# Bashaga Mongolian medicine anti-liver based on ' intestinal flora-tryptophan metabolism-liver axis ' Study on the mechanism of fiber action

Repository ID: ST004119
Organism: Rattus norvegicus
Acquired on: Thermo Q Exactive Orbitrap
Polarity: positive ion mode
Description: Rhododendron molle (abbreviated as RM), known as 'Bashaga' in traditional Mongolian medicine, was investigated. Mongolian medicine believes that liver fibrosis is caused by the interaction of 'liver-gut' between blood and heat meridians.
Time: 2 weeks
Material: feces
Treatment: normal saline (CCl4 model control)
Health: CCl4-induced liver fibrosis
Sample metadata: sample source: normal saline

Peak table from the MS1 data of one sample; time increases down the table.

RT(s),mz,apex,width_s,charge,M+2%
540,233.1902,7.2e5,11,-,-
540,207.1746,6.6e5,13,-,-
540,173.1328,4.9e5,11,-,-
540,229.1952,4.8e5,9,-,-
540,339.2686,4.4e5,13,-,-
540,833.4801,4.3e5,19,1,-
540,553.8733,3.9e5,11,-,-
540,645.4325,3.7e5,15,-,-
540,465.2979,3.7e5,13,-,-
540,221.1902,3.2e5,7,-,-
540,306.2796,2.9e5,15,-,-
540,247.2060,2.7e5,8,-,-
540,365.3206,2.7e5,15,-,-
540,512.3559,2.6e5,11,-,-
540,605.4408,2.0e5,17,-,-
540,558.3850,1.7e5,58,-,-
540,179.1432,1.7e5,13,-,-
542,529.3827,2.0e6,9,2,-
542,347.2946,9.4e5,9,-,-
542,405.3001,9.1e5,13,-,-
542,490.3609,8.3e5,13,-,-
542,338.2691,4.7e5,7,-,-
542,401.3416,3.9e5,9,-,-
542,166.9910,2.0e5,15,-,-
544,607.4545,2.2e6,9,-,-
544,507.3692,2.1e6,11,2,-
544,393.2993,1.8e6,9,1,-
544,585.4727,1.5e6,7,-,-
544,509.8471,8.6e5,11,-,-
544,498.8557,6.0e5,7,2,-
544,415.3206,3.1e5,11,-,-
544,541.8118,1.6e5,21,-,-
546,468.3535,2.3e6,11,1,-
546,476.8429,6.6e5,9,-,-
546,263.1578,5.8e5,9,-,-
546,473.3090,5.0e5,15,-,-
546,389.2680,4.6e5,17,-,-
546,415.3550,3.4e5,9,-,-
546,331.2069,1.7e5,11,-,-
546,112.9672,1.5e5,17,-,-
546,384.2381,1.5e5,67,-,-
548,428.1524,2.4e6,13,1,105
548,371.2947,1.9e6,9,-,-
548,487.8338,1.1e6,9,-,-
548,293.2475,9.8e5,13,-,-
548,546.3532,8.3e5,9,1,-
548,432.1460,7.6e5,13,-,-
548,310.2741,6.5e5,9,-,-
548,433.3678,6.2e5,7,-,-
548,717.3959,3.2e5,30,-,-
548,203.9713,2.8e5,13,-,-
548,295.2633,2.2e5,11,-,-
548,587.3840,1.7e5,13,-,-
551,347.2195,1.6e6,6,-,-
551,465.8209,1.4e6,9,-,-
551,454.8296,1.1e6,9,-,-
551,429.2825,8.2e5,9,-,-
551,325.2375,6.2e5,6,-,-
551,908.6518,5.9e5,9,-,-
551,432.7690,5.3e5,58,-,-
551,130.1541,3.2e5,28,-,-
551,275.2007,2.7e5,11,-,-
551,414.3814,2.6e5,86,-,-
551,429.3738,2.6e5,13,-,-
551,114.1281,2.4e5,11,-,-
551,492.3774,2.2e5,7,-,-
551,100.0126,1.9e5,13,-,-
551,316.1835,1.5e5,9,-,-
551,400.3292,1.4e5,13,-,-
553,443.8076,1.7e6,9,2,-
553,432.8167,1.4e6,9,-,-
553,864.6255,1.3e6,9,-,-
553,385.3428,1.1e6,9,-,-
553,359.2017,4.5e5,15,-,-
553,863.5263,2.5e5,13,-,-
553,130.1552,2.2e5,13,-,-
553,440.2284,1.7e5,30,-,-
555,321.2403,1.9e6,9,-,-
555,308.2585,1.1e6,6,-,-
555,421.7945,1.0e6,11,2,-
555,359.2946,9.9e5,6,-,-
555,235.2422,9.1e5,6,-,-
555,394.2040,6.3e5,9,-,-
555,410.8033,6.0e5,9,-,-
555,411.3256,5.1e5,11,-,-
555,111.1173,4.2e5,17,-,-
555,825.5533,3.3e5,13,-,-
557,385.2561,1.0e6,8,-,-
557,307.2269,9.3e5,15,-,-
557,255.0839,6.3e5,8,-,-
557,341.3052,3.4e5,13,-,-
557,326.1964,2.0e5,19,-,-
557,282.2794,1.9e5,15,-,-
559,275.2370,2.2e6,6,-,-
559,193.1590,2.2e6,8,-,-
559,118.0655,2.1e6,11,-,-
559,109.1017,2.1e6,11,-,-
559,501.3395,1.9e6,8,-,-
559,257.1901,1.8e6,8,-,-
559,234.1984,1.8e6,15,-,-
559,235.2061,1.7e6,6,-,-
559,259.2058,1.7e6,13,-,-
559,173.1327,1.7e6,8,-,-
559,285.2214,1.7e6,8,-,-
559,145.1013,1.7e6,15,-,-
559,271.2057,1.7e6,8,-,-
559,159.1170,1.7e6,15,-,-
559,205.1953,1.6e6,11,-,-
559,459.3834,1.6e6,6,-,-
559,257.2264,1.6e6,8,-,-
559,313.2525,1.5e6,8,-,-
559,329.2837,1.5e6,8,-,-
559,227.1796,1.5e6,6,-,-
559,602.3348,1.4e6,8,-,-
559,273.2213,1.4e6,6,-,-
559,318.6947,1.4e6,8,-,-
559,121.1015,1.4e6,11,-,-
559,355.2819,1.4e6,6,-,-
559,393.3520,1.4e6,8,-,-
559,110.3418,1.3e6,8,-,-
559,201.9759,1.3e6,79,-,-
559,131.0858,1.3e6,8,-,-
559,781.5279,1.2e6,8,-,-
559,231.2109,1.1e6,8,-,-
559,123.1172,1.1e6,11,-,-
559,629.4388,1.1e6,13,1,-
559,111.0809,1.0e6,8,-,-
559,432.2672,1.0e6,62,1,-
559,107.0861,1.0e6,8,-,-
559,241.1951,1.0e6,8,-,-
559,631.4551,9.8e5,11,1,-
559,243.2108,9.6e5,8,-,-
559,269.2265,9.5e5,6,-,-
559,105.0704,9.4e5,6,-,-
559,299.2376,9.2e5,8,-,-
559,174.9569,8.7e5,11,-,-
559,139.1119,8.6e5,13,-,-
559,497.3604,8.5e5,19,1,-
559,369.3153,8.4e5,6,-,-
559,529.3350,8.1e5,11,-,-
559,165.1276,7.9e5,11,-,-
559,255.2108,7.7e5,11,-,-
559,319.6950,7.5e5,6,-,-
559,311.2728,7.4e5,8,-,-
559,531.3661,7.4e5,13,-,-
559,647.4498,7.2e5,8,-,-
559,381.3154,7.0e5,15,-,-
559,287.2371,6.9e5,6,-,-
559,151.1119,6.5e5,11,-,-
559,318.1963,6.4e5,8,-,-
559,461.3238,6.0e5,6,-,-
559,165.1639,5.5e5,8,-,-
559,137.1326,5.0e5,11,-,-
559,463.2438,4.4e5,8,-,-
559,324.2534,4.3e5,13,-,-
559,467.3143,3.0e5,13,-,-
559,629.4754,3.0e5,17,-,-
559,151.1483,2.6e5,17,-,-
559,514.3225,1.8e5,43,-,-
561,430.1489,2.3e6,8,-,-
561,428.1521,2.3e6,8,-,-
561,441.3474,1.9e6,8,-,-
561,243.1745,1.7e6,8,-,-
561,261.2213,1.5e6,13,-,-
561,231.1745,1.4e6,8,-,-
561,737.5016,1.4e6,8,-,-
561,301.2526,1.2e6,8,-,-
561,423.3383,1.2e6,8,-,-
561,395.3676,1.1e6,11,-,-
561,217.1590,9.2e5,8,-,-
561,213.1639,7.8e5,13,-,-
561,432.1461,7.3e5,8,-,-
561,715.5198,5.8e5,8,-,-
561,447.3470,5.8e5,11,-,-
561,271.2421,5.7e5,8,-,-
561,358.2951,5.2e5,11,-,-
561,215.9836,5.2e5,13,-,-
561,627.4237,4.6e5,8,-,-
561,645.4331,4.5e5,11,-,-
561,595.4545,4.4e5,8,-,-
561,659.4487,4.4e5,8,-,-
561,179.1796,4.2e5,11,-,-
561,570.8329,1.7e5,24,-,-
561,142.9913,1.6e5,30,-,-
561,422.2751,1.5e5,21,-,-
563,693.4744,1.3e6,6,1,-
563,341.2299,9.8e5,8,-,-
563,499.3239,8.3e5,8,-,-
563,501.3565,6.7e5,13,-,-
563,661.4642,6.7e5,11,-,-
563,671.4935,5.8e5,9,-,-
563,746.5256,5.6e5,6,-,-
563,352.2845,4.3e5,11,-,-
563,338.3057,4.1e5,11,-,-
563,453.2987,1.8e5,11,-,-
565,317.2689,2.2e6,6,-,-
565,340.2849,1.9e6,13,-,-
565,429.3366,1.4e6,13,1,-
565,132.0354,4.2e5,80,-,-
568,550.3871,2.3e6,11,-,-
568,490.3619,2.3e6,9,-,-
568,280.2636,2.0e6,13,1,-
568,255.2320,1.8e6,7,-,-
568,287.2582,1.3e6,7,-,-
568,649.4493,1.1e6,9,-,-
568,451.3186,1.0e6,7,-,-
568,702.4997,8.5e5,9,1,-
568,627.4673,5.3e5,9,-,-
570,388.2226,1.3e6,21,2,-
570,437.3627,1.2e6,22,-,-
570,605.4230,1.2e6,9,-,-
570,307.2633,9.0e5,9,-,-
570,481.3659,8.9e5,32,-,-
570,200.2277,8.2e5,62,-,-
570,397.3103,7.5e5,15,-,-
570,112.5201,6.7e5,26,-,-
570,373.3105,5.7e5,30,-,-
570,775.4384,4.4e5,30,1,-
570,419.3521,4.3e5,24,-,-
570,198.0175,2.4e5,13,-,-
570,891.5202,1.8e5,24,-,-
570,465.8210,1.5e5,13,-,-
572,391.3208,1.3e6,11,-,-
572,658.4734,1.3e6,9,1,-
572,561.3974,1.1e6,9,1,-
572,423.2897,1.1e6,9,-,-
572,336.3261,4.2e5,9,-,-
572,481.3289,3.9e5,21,-,-
572,403.2840,3.6e5,13,-,-
572,453.2615,3.2e5,19,-,-
572,125.1328,2.1e5,11,-,-
574,517.3714,7.9e5,9,-,-
574,353.2665,7.6e5,15,-,-
574,471.2722,2.1e5,19,-,-
574,200.2527,1.8e5,9,-,-
574,520.4089,1.6e5,13,-,-
574,282.9105,1.5e5,22,-,-
576,614.4473,2.0e6,9,1,-
576,569.3839,1.5e6,6,-,-
576,473.3454,1.2e6,11,-,-
576,425.3421,1.1e6,9,-,-
576,451.3631,5.5e5,6,-,-
576,495.3893,4.4e5,9,-,-
576,417.3368,3.8e5,19,-,-
576,158.1905,2.0e5,24,-,-
576,661.4059,2.0e5,15,-,-
576,394.3536,1.9e5,11,-,-
576,728.4058,1.7e5,30,-,-
578,570.4215,2.3e6,13,1,-
578,441.2981,1.7e6,9,1,-
578,495.3086,1.5e6,11,1,-
578,429.3191,1.3e6,9,1,-
578,591.3659,1.2e6,9,-,-
578,461.2880,8.4e5,32,2,-
578,407.3367,7.4e5,11,-,-
578,401.3417,4.7e5,9,-,-
578,438.3663,3.4e5,17,-,-
578,413.3051,3.0e5,17,-,-
581,319.2845,1.8e6,9,-,-
581,227.6168,1.5e6,6,-,-
581,341.2664,1.5e6,9,1,-
581,281.2478,1.2e6,9,-,-
581,363.3110,1.2e6,9,-,-
581,385.2926,1.1e6,11,-,-
581,248.1300,1.0e6,6,-,-
581,265.2528,9.3e5,9,-,-
581,455.3149,9.0e5,15,1,-
581,206.1059,9.0e5,6,-,-
581,179.1797,7.6e5,6,-,-
581,297.2409,7.3e5,11,-,-
581,382.2444,6.7e5,9,-,-
581,384.2413,5.6e5,6,-,-
581,359.1520,4.5e5,13,-,-
581,415.3212,4.5e5,28,-,-
583,379.2846,9.4e5,15,1,-
583,512.5042,7.7e5,9,-,-
583,335.2583,7.5e5,11,-,-
583,397.3435,4.9e5,13,-,-
583,467.2773,4.8e5,13,-,-
583,371.2947,3.4e5,13,-,-
583,397.3833,2.2e5,19,-,-
583,462.2911,2.1e5,19,-,-
585,525.3401,4.0e5,15,-,-
585,395.2948,3.6e5,11,-,-
585,621.4701,2.7e5,11,-,-
585,214.2532,1.7e5,28,-,-
587,403.3364,2.3e6,6,-,-
587,273.2214,1.8e6,6,-,-
587,480.3841,1.8e6,6,-,-
587,417.2437,1.8e6,28,2,-
587,201.1640,1.7e6,9,-,-
587,195.1747,1.7e6,11,-,-
587,189.1641,1.5e6,11,-,-
587,149.1327,1.5e6,13,-,-
587,215.1796,1.3e6,6,-,-
587,177.1641,1.2e6,9,-,-
587,187.1484,1.2e6,11,-,-
587,259.2058,1.1e6,9,-,-
587,205.1590,1.1e6,11,-,-
587,217.1955,9.2e5,11,-,-
587,119.0859,7.4e5,11,-,-
587,629.4387,7.1e5,13,1,-
587,285.2215,6.5e5,9,-,-
587,145.1014,6.1e5,6,-,-
587,247.2057,5.9e5,13,-,-
587,833.4804,5.6e5,15,-,-
587,661.4650,5.4e5,11,1,-
587,159.1171,5.3e5,11,-,-
587,693.4899,4.7e5,13,-,-
587,459.3459,4.5e5,19,-,-
587,659.4492,4.4e5,13,-,-
587,629.4754,4.1e5,15,-,-
587,368.4253,3.9e5,28,-,-
587,501.3564,3.7e5,17,-,-
587,627.4232,3.4e5,15,-,-
587,425.3789,3.3e5,11,-,-
587,855.4605,3.1e5,11,-,-
587,163.1120,2.9e5,13,-,-
587,528.3174,2.3e5,15,-,-
587,591.4619,2.0e5,30,-,-
589,663.4809,1.9e6,11,1,-
589,631.4551,1.4e6,11,1,-
589,113.0171,1.2e6,62,-,-
589,337.1472,1.1e6,6,-,-
589,495.3449,9.4e5,9,-,-
589,357.2791,9.3e5,11,-,-
589,485.3245,8.3e5,13,-,-
589,398.2418,6.3e5,19,-,-
589,371.2407,5.1e5,11,-,-
589,389.3051,5.0e5,17,-,-
589,261.2215,4.9e5,9,-,-
589,514.3539,4.0e5,9,-,-
589,693.5540,3.8e5,34,-,-
589,475.2857,3.0e5,45,-,-
589,243.2110,2.7e5,15,-,-
589,863.5263,2.0e5,17,-,-
589,326.1963,2.0e5,13,-,-
589,341.2299,1.6e5,17,-,-
591,271.2269,2.1e6,6,-,-
591,307.2248,1.4e6,11,-,-
591,463.2786,1.3e6,11,-,-
591,423.2895,1.3e6,6,-,-
591,326.2692,5.6e5,11,-,-
591,235.2057,4.3e5,17,-,-
591,205.1226,3.2e5,30,-,-
591,573.3171,2.4e5,30,-,-
591,325.9374,2.1e5,15,-,-
593,226.6191,2.1e6,9,-,-
593,427.3034,1.9e6,11,-,-
593,633.4704,1.9e6,9,-,-
593,247.1324,1.7e6,9,-,-
593,439.3213,5.3e5,36,-,-
593,256.2637,4.5e5,21,-,-
593,382.2443,4.4e5,9,-,-
593,385.3469,4.4e5,23,-,-
593,418.2465,3.3e5,19,-,-
593,393.3202,2.5e5,11,-,-
593,311.1853,2.0e5,24,-,-
593,463.8450,2.0e5,13,-,-
593,417.2986,1.9e5,15,-,-
596,387.3107,5.3e5,8,-,-
596,412.2888,5.3e5,8,-,-
596,374.3032,5.1e5,9,-,-
596,165.0913,4.2e5,17,-,-
598,291.2320,1.1e6,11,-,-
600,132.5315,2.3e6,69,-,-
600,455.3502,1.8e6,9,1,-
600,399.2720,1.6e6,11,1,-
600,497.3606,1.4e6,9,1,-
600,415.3573,1.3e6,13,1,-
600,367.2821,1.1e6,11,-,-
600,423.3260,9.8e5,9,-,-
600,191.1067,6.6e5,9,-,-
600,397.3468,4.4e5,9,-,-
600,490.8109,3.3e5,26,-,-
600,176.9530,2.7e5,32,-,-
600,584.8298,2.4e5,17,-,-
600,349.2944,2.1e5,11,-,-
602,175.1484,2.0e6,9,-,-
602,213.1850,2.0e6,9,-,-
602,225.1851,2.0e6,9,-,-
602,163.1483,1.9e6,9,-,-
602,149.1327,1.9e6,11,-,-
602,118.0655,1.7e6,11,-,-
602,179.1433,1.7e6,11,-,-
602,239.2006,1.6e6,13,-,-
602,211.1695,1.6e6,9,-,-
602,185.1539,1.6e6,11,-,-
602,161.1326,1.5e6,9,-,-
602,181.1589,1.5e6,9,-,-
602,167.1432,1.5e6,9,-,-
602,171.1382,1.4e6,11,-,-
602,189.1640,1.4e6,9,-,-
602,135.1170,1.4e6,11,-,-
602,207.1747,1.4e6,11,-,-
602,193.1590,1.4e6,11,-,-
602,165.1276,1.4e6,11,-,-
602,443.3149,1.3e6,9,-,-
602,153.1276,1.3e6,9,-,-
602,147.1170,1.3e6,11,-,-
